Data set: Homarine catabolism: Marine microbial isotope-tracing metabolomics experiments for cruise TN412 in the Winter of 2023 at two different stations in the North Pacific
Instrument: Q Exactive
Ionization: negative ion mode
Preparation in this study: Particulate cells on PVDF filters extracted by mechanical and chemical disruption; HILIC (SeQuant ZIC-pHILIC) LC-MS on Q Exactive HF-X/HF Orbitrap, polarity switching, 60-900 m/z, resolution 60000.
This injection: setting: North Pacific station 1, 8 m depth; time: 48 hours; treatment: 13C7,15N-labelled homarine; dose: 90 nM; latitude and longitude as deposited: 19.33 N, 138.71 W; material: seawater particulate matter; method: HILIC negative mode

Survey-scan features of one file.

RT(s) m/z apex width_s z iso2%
13 140.939 3.7e4 17 - -
14 145.970 2.6e4 7 - -
15 95.985 1.9e5 30 - -
16 80.011 2.2e5 47 - -
16 137.035 3.4e4 8 - -
17 206.163 3.9e4 11 - -
18 141.001 1.1e5 36 - -
18 146.072 6.8e4 7 - -
18 162.939 6.4e4 13 - -
18 198.078 5.1e4 19 - -
18 119.060 4.6e4 6 - -
19 311.169 4.2e4 16 - -
19 538.781 3.8e4 13 - -
19 227.027 3.6e4 6 - -
20 118.040 1.8e5 8 - -
20 150.067 1.3e5 8 - -
20 131.036 1.2e5 8 - -
20 107.024 8.6e4 22 - -
20 162.067 7.4e4 7 - -
20 135.067 4.9e4 7 - -
21 130.040 1.8e5 8 - -
21 133.051 1.7e5 8 - -
21 163.062 1.5e5 8 - -
21 159.067 1.4e5 9 - -
21 136.051 1.3e5 7 - -
21 157.051 1.1e5 7 - -
21 186.078 9.6e4 24 - -
21 90.009 8.4e4 9 - -
21 144.056 7.9e4 10 - -
21 149.046 6.3e4 18 - -
21 172.062 5.8e4 6 - -
21 89.013 5.7e4 8 - -
21 161.083 4.5e4 21 - -
21 238.128 4.2e4 17 - -
21 134.894 4.0e4 26 - -
21 133.059 2.5e4 8 - -
22 145.983 6.6e4 34 - -
22 472.809 5.2e4 26 - -
22 522.808 3.3e4 8 - -
23 448.791 5.6e4 25 - -
